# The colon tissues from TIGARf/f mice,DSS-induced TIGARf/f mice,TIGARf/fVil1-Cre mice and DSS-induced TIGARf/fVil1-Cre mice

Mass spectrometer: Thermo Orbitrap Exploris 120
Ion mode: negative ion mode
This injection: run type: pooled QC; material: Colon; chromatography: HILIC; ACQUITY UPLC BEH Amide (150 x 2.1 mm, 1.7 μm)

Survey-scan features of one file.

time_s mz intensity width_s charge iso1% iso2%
62 461.158 1.2e5 4 1 29 -
62 543.162 8.1e4 4 - - -
62 528.070 5.5e4 5 - - -
62 415.321 4.9e4 2 - - -
62 525.325 4.9e4 3 - - -
62 398.104 4.5e4 3 - - -
62 552.085 3.4e4 2 - - -
62 736.056 3.3e4 2 - - -
62 633.035 3.1e4 4 - - -
62 756.517 3.0e4 2 - - -
62 455.316 1.0e5 2 - - -
62 533.385 7.2e4 2 - - -
62 402.999 3.9e4 5 - - -
62 485.002 3.5e4 5 - - -
62 511.375 3.2e4 6 - - -
62 499.270 3.2e4 5 - - -
62 442.949 3.2e4 5 - - -
62 491.314 2.7e4 6 - - -
62 472.003 2.1e4 4 3 113 -
62 437.070 2.0e4 2 - - -
63 435.151 1.9e5 2 - - -
63 673.132 1.8e5 2 - - -
63 602.089 1.5e5 2 1 44 28
63 697.468 1.4e5 2 1 42 -
63 459.202 1.0e5 2 - - -
63 433.011 7.4e4 3 1 47 -
63 644.187 6.5e4 2 1 47 -
63 522.952 6.2e4 5 - - -
63 557.311 5.6e4 3 - - -
63 522.898 4.9e4 5 - - -
63 468.352 4.6e4 7 - - -
63 531.369 4.1e4 4 - - -
63 456.923 4.0e4 5 - - -
63 538.926 3.8e4 5 - - -
63 515.211 3.8e4 4 - - -
63 442.291 3.6e4 4 - - -
63 526.385 3.4e4 5 - - -
63 456.868 3.1e4 5 - - -
63 604.955 2.9e4 2 - - -
63 711.482 2.7e4 4 - - -
63 649.008 2.7e4 5 - - -
63 620.929 2.6e4 4 - - -
63 422.302 2.3e4 4 - - -
63 426.308 2.3e4 5 - - -
63 451.354 2.2e4 4 - - -
63 437.364 2.1e4 4 - - -
63 426.261 2.1e4 4 - - -
63 601.363 1.6e5 2 - - -
63 678.385 1.0e5 2 - - -
63 641.405 7.4e4 3 - - -
63 497.401 6.8e4 2 1 35 -
63 551.032 5.5e4 5 - - -
63 508.291 3.4e4 3 - - -
63 480.984 2.2e4 5 - - -
63 440.321 2.0e4 4 - - -
64 559.292 1.6e5 2 - - -
64 475.342 1.2e5 2 - - -
64 467.316 6.2e4 3 - - -
64 433.315 4.7e4 2 - - -
64 567.005 4.1e4 5 - - -
64 463.012 3.0e4 4 - - -
64 390.000 2.6e4 5 - - -
65 447.346 1.2e5 4 - - -
65 501.358 8.9e4 2 - - -
65 430.353 7.3e4 2 - - -
65 826.543 4.3e4 2 - - -
65 433.331 3.9e4 5 - - -
65 583.246 2.5e4 4 - - -
65 523.302 1.7e5 2 - - -
65 442.257 1.3e5 3 - - -
65 501.245 1.3e5 2 1 30 -
65 444.272 1.1e5 2 - - -
65 401.087 1.1e5 2 - - -
65 501.320 9.1e4 3 - - -
65 571.854 4.2e4 4 - - -
65 431.316 2.2e4 4 - - -
66 403.212 1.6e5 2 - - -
66 497.328 1.4e5 3 - - -
66 789.522 9.1e4 2 - - -
66 497.293 8.6e4 5 - - -
66 440.241 7.5e4 3 - - -
66 784.495 7.1e4 2 - - -
66 502.850 6.1e4 4 - - -
66 499.305 4.7e4 3 - - -
66 560.809 2.8e4 4 - - -
66 767.630 8.6e4 2 - - -
66 615.390 8.0e4 3 - - -
66 417.872 5.5e4 5 - - -
67 406.200 1.9e5 2 - - -
67 717.503 1.9e5 2 - - -
67 985.720 1.6e5 2 - - -
67 455.353 1.4e5 3 - - -
67 471.221 1.0e5 2 - - -
67 511.309 7.0e4 2 - - -
67 484.302 6.4e4 2 - - -
67 479.370 5.2e4 17 - - -
67 430.197 4.8e4 4 - - -
67 714.433 1.8e5 4 - - -
67 683.539 1.5e5 3 - - -
67 692.447 1.4e5 3 - - -
67 709.475 1.2e5 2 - - -
67 485.142 1.2e5 4 - - -
67 433.218 1.0e5 2 - - -
67 509.292 9.5e4 3 - - -
67 721.464 7.8e4 4 - - -
67 450.244 7.5e4 3 - - -
67 486.318 7.4e4 5 - - -
67 463.156 5.8e4 3 - - -
68 727.431 2.4e5 2 1 47 -
68 671.444 2.1e5 2 - - -
68 441.252 2.0e5 3 - - -
68 719.630 1.9e5 2 1 40 -
68 973.664 1.6e5 2 1 59 -
68 606.493 1.3e5 2 - - -
68 514.349 1.1e5 4 - - -
68 681.482 8.7e4 3 - - -
68 491.338 6.3e4 6 - - -
68 526.386 5.8e4 4 - - -
68 651.406 5.8e4 3 - - -
68 487.327 3.8e4 6 - - -
68 764.600 2.0e5 2 - - -
68 735.568 1.8e5 2 - - -
68 737.573 1.8e5 2 - - -
68 509.143 1.4e5 2 - - -
68 681.442 1.4e5 3 - - -
68 666.474 6.4e4 2 - - -
68 461.311 4.0e4 6 - - -
69 885.687 2.2e5 2 - - -
69 757.431 2.0e5 4 - - -
69 704.439 1.8e5 3 - - -
69 839.706 1.8e5 2 - - -
69 478.365 1.6e5 9 - - -
69 641.472 1.6e5 2 1 35 -
69 470.323 1.5e5 7 - - -
69 690.432 1.5e5 2 - - -
69 471.335 1.3e5 4 1 40 35
69 1037.678 1.2e5 2 - - -
69 522.353 1.0e5 2 - - -
69 547.470 9.3e4 2 - - -
69 603.369 8.7e4 4 - - -
69 577.424 4.9e4 3 - - -
70 593.463 2.2e5 3 - - -
70 635.536 2.1e5 2 - - -
70 975.682 1.9e5 4 1 57 -
70 633.438 1.9e5 2 - - -
70 461.293 1.8e5 2 - - -
70 437.143 1.8e5 2 - - -
70 397.243 1.7e5 2 - - -
70 415.177 1.6e5 2 - - -
70 691.443 1.1e5 4 - - -
70 500.337 1.1e5 4 - - -
70 457.296 1.0e5 18 - - -
70 699.414 8.8e4 2 - - -
70 521.348 7.9e4 2 - - -
70 512.334 4.4e4 7 - - -
70 529.424 2.0e5 2 - - -
70 429.191 1.6e5 3 - - -
70 417.227 1.4e5 6 - - -
70 472.197 1.1e5 2 - - -
70 435.212 1.0e5 2 - - -
70 465.168 9.9e4 2 - - -
70 414.179 9.2e4 2 - - -
70 779.463 8.4e4 2 - - -
70 879.669 8.2e4 2 - - -
70 504.217 7.3e4 2 - - -
70 587.828 6.9e4 10 - - -
70 672.805 4.6e4 10 - - -
71 583.245 1.3e5 2 - - -
71 517.216 1.1e5 3 - - -
71 603.403 8.6e4 2 - - -
71 599.219 7.2e4 2 - - -
71 407.278 6.9e4 2 - - -
71 656.831 3.0e4 9 - - -
71 403.164 1.8e5 2 - - -
71 555.214 1.6e5 2 - - -
71 489.186 1.2e5 2 - - -
71 467.193 8.9e4 4 - - -
71 571.188 7.6e4 2 - - -
71 657.401 7.2e4 3 - - -
71 730.764 2.2e4 8 - - -
72 393.262 1.4e5 2 1 21 -
72 531.333 1.4e5 2 1 32 -
72 514.317 4.5e4 2 - - -
72 397.332 4.1e4 4 - - -
72 461.181 3.6e4 2 - - -
72 475.267 2.9e4 2 - - -
72 773.757 2.6e4 8 - - -
73 503.191 7.2e4 4 1 29 -
73 461.250 6.2e4 3 1 29 -
73 451.339 4.7e4 4 - - -
73 495.326 3.6e4 4 - - -
73 395.220 3.1e4 3 - - -
73 453.334 2.8e4 8 - - -
73 479.150 2.3e4 3 - - -
73 454.292 7.0e4 3 - - -
73 511.346 6.8e4 2 - - -
73 485.003 3.3e4 7 - - -
73 440.321 2.7e4 8 - - -
73 413.306 2.1e4 3 - - -
74 481.299 1.7e5 2 - - -
74 421.329 8.2e4 3 - - -
74 484.302 2.5e4 5 - - -
74 443.170 2.4e4 4 - - -
74 437.324 2.1e4 2 - - -
74 527.183 1.2e5 2 - - -
74 503.334 7.7e4 2 - - -
74 585.335 6.3e4 2 - - -
74 609.186 6.0e4 2 - - -
74 461.153 5.8e4 2 - - -
74 439.163 5.3e4 2 - - -
74 543.157 4.9e4 2 - - -
74 537.289 4.8e4 2 - - -
74 625.483 4.7e4 2 - - -
74 681.320 4.6e4 2 - - -
74 474.321 3.9e4 2 - - -
74 655.352 3.4e4 4 - - -
74 625.160 3.4e4 2 - - -
74 473.363 3.2e4 3 - - -
74 631.495 3.0e4 2 - - -
74 421.308 2.8e4 2 - - -
74 816.520 2.7e4 2 - - -
74 521.165 2.6e4 2 1 42 -
74 505.207 2.3e4 2 - - -
75 517.353 6.5e4 3 1 38 -
75 423.309 5.8e4 3 - - -
75 481.164 5.5e4 3 1 35 39
75 533.349 4.4e4 3 1 35 -
75 567.006 3.4e4 7 - - -
75 792.518 3.3e4 2 - - -
75 479.283 2.5e4 2 - - -
75 525.379 2.2e4 1 - - -
75 500.337 1.9e4 5 - - -
75 427.207 2.1e5 1 1 26 -
75 408.201 1.9e5 1 - - -
75 405.226 1.8e5 2 1 24 -
75 459.348 1.4e5 2 1 32 -
75 429.262 1.3e5 2 1 24 -
75 547.364 9.1e4 3 1 41 -
75 509.210 7.1e4 2 - - -
75 469.029 7.1e4 8 1 14 -
75 502.353 6.9e4 2 1 32 -
75 462.326 5.6e4 1 - - -
75 424.177 4.9e4 9 1 26 -
75 569.232 4.4e4 1 - - -
75 487.230 3.3e4 1 - - -
75 505.133 3.1e4 1 - - -
75 511.265 3.1e4 1 - - -
75 411.290 2.9e4 9 - - -
75 432.236 2.4e4 1 - - -
75 633.035 2.4e4 7 - - -
76 397.257 8.1e4 3 - - -
76 509.457 8.0e4 5 - - -
76 433.218 5.3e4 3 - - -
76 515.222 3.4e4 2 - - -
76 400.232 2.5e4 1 - - -
76 615.424 2.3e4 1 - - -
76 479.260 2.3e4 2 - - -
76 597.225 2.0e4 2 - - -
76 567.262 1.9e4 1 - - -
76 533.385 1.2e5 2 1 41 -
76 431.164 5.0e4 1 - - -
76 500.364 3.0e4 3 - - -
76 793.462 2.8e4 2 - - -
76 749.512 2.4e4 2 - - -
76 834.529 2.3e4 3 1 51 -
77 463.169 2.2e5 2 - - -
77 435.169 9.4e4 2 - - -
77 523.190 8.4e4 2 - - -
77 479.143 8.2e4 2 - - -
77 545.172 6.7e4 2 - - -
77 400.114 6.4e4 2 - - -
77 605.193 5.6e4 2 - - -
77 454.141 5.3e4 2 - - -
77 769.454 4.2e4 2 - - -
77 443.278 3.9e4 2 - - -
77 747.497 3.9e4 2 - - -
77 517.172 3.6e4 2 - - -
77 535.399 3.2e4 2 - - -
77 457.152 3.2e4 2 - - -
77 409.275 3.1e4 5 - - -
77 604.462 2.9e4 2 - - -
77 832.514 2.3e4 3 1 56 -
77 836.542 2.0e4 3 - - -
77 434.293 8.7e4 2 - - -
77 477.282 4.0e4 2 - - -
77 415.321 3.4e4 2 - - -
77 497.293 3.2e4 2 - - -
77 475.343 2.7e4 3 - - -
77 471.119 2.0e4 2 - - -
77 472.003 2.0e4 7 - - -
78 395.277 1.1e5 4 - - -
78 405.262 7.3e4 2 - - -
78 723.498 6.7e4 2 - - -
78 590.446 5.8e4 2 - - -
78 432.278 5.0e4 2 - - -
78 474.253 4.2e4 2 - - -
78 480.984 2.5e4 7 - - -
78 781.482 2.1e4 2 - - -
78 499.151 8.2e4 2 1 24 -
78 474.363 6.1e4 2 - - -
78 581.154 3.8e4 2 - - -
78 499.227 2.8e4 3 - - -
78 611.277 2.1e4 7 - - -
78 403.247 1.2e5 3 1 27 -
78 417.148 1.1e5 2 - - -
78 486.876 5.9e4 16 - - -
78 417.337 5.2e4 2 - - -
78 529.274 3.8e4 2 - - -
78 411.132 3.6e4 2 - - -
78 395.242 3.3e4 3 - - -
78 655.529 3.2e4 2 - - -
78 597.128 2.3e4 2 - - -
79 427.247 5.2e4 1 - - -
79 497.363 4.6e4 1 - - -
79 758.484 3.7e4 2 - - -
79 406.220 2.9e4 3 - - -
79 483.234 2.4e5 2 - - -
79 407.328 2.3e5 14 - - -
79 496.384 1.5e5 11 - - -
79 455.280 9.2e4 20 - - -
80 436.253 2.3e5 2 - - -
80 440.284 1.5e5 2 - - -
80 737.511 1.4e5 2 - - -
80 1045.482 2.1e5 3 - - -
81 999.491 1.3e5 5 - - -
81 417.227 1.2e5 6 - - -
81 642.092 1.2e5 7 - - -
81 411.317 2.2e5 19 - - -
81 514.349 2.0e5 4 - - -
81 470.323 1.6e5 3 - - -
81 408.220 1.5e5 6 - - -
81 683.100 1.4e5 6 - - -
81 533.458 1.4e5 4 - - -
82 741.507 2.0e5 3 - - -
83 665.354 1.8e5 2 - - -
84 621.188 2.2e5 2 - - -
84 391.154 2.1e5 2 - - -
84 760.521 1.8e5 2 - - -
84 394.127 1.8e5 2 - - -
84 409.116 1.7e5 2 - - -
84 460.156 1.7e5 2 - - -
84 555.158 1.6e5 2 - - -
84 410.114 1.5e5 2 - - -
84 449.340 1.4e5 2 - - -
84 475.086 1.4e5 2 - - -
84 533.168 1.3e5 2 - - -
84 637.159 1.3e5 2 - - -
84 734.504 1.2e5 2 - - -
84 492.117 1.1e5 2 - - -
84 542.160 1.1e5 2 - - -
84 755.485 9.8e4 2 - - -
84 491.119 8.3e4 2 - - -
84 440.318 7.6e4 2 - - -
84 624.163 7.2e4 2 - - -
84 436.159 4.6e4 2 - - -
84 774.538 2.0e5 2 1 41 -
84 759.516 2.0e5 2 - - -
84 463.012 1.7e5 5 - - -
84 469.029 1.5e5 2 - - -
84 551.032 1.1e5 5 - - -
84 391.225 1.0e5 2 - - -
84 733.503 9.4e4 2 - - -
84 549.343 8.8e4 2 - - -
84 827.504 8.7e4 3 1 51 -
84 545.016 8.5e4 5 - - -
84 830.527 6.9e4 3 - - -
84 461.182 6.3e4 2 - - -
85 398.234 5.2e4 43 - - -
85 832.494 3.7e4 12 - - -
85 522.951 2.8e4 3 - - -
85 489.285 2.1e4 15 - - -
85 665.427 1.6e5 3 1 43 -
85 867.175 1.0e5 5 1 43 -
85 471.335 4.7e4 5 - - -
85 499.358 4.3e4 32 - - -
85 440.895 3.7e4 3 - - -
85 400.998 2.6e4 5 - - -
85 422.303 2.2e4 7 - - -
85 474.286 2.1e4 35 - - -
85 473.331 2.1e4 5 - - -
86 405.079 2.1e5 3 1 15 -
86 399.062 1.9e5 3 1 14 -
86 481.065 1.4e5 3 1 19 -
86 557.238 9.1e4 3 - - -
86 425.257 5.9e4 18 1 26 -
86 512.039 4.8e4 3 - - -
86 503.055 3.9e4 3 - - -
86 408.053 3.5e4 3 - - -
86 411.028 3.5e4 3 - - -
86 490.057 3.2e4 3 - - -
86 528.013 2.6e4 3 - - -
86 403.017 2.5e4 3 - - -
86 465.085 2.2e4 3 - - -
86 471.276 2.2e4 10 - - -
87 427.061 2.0e5 3 1 17 -
87 587.139 1.8e5 3 - - -
87 509.064 1.5e5 3 1 23 -
87 571.400 1.4e5 4 - - -
87 487.083 1.2e5 3 1 23 -
87 417.035 6.5e4 3 - - -
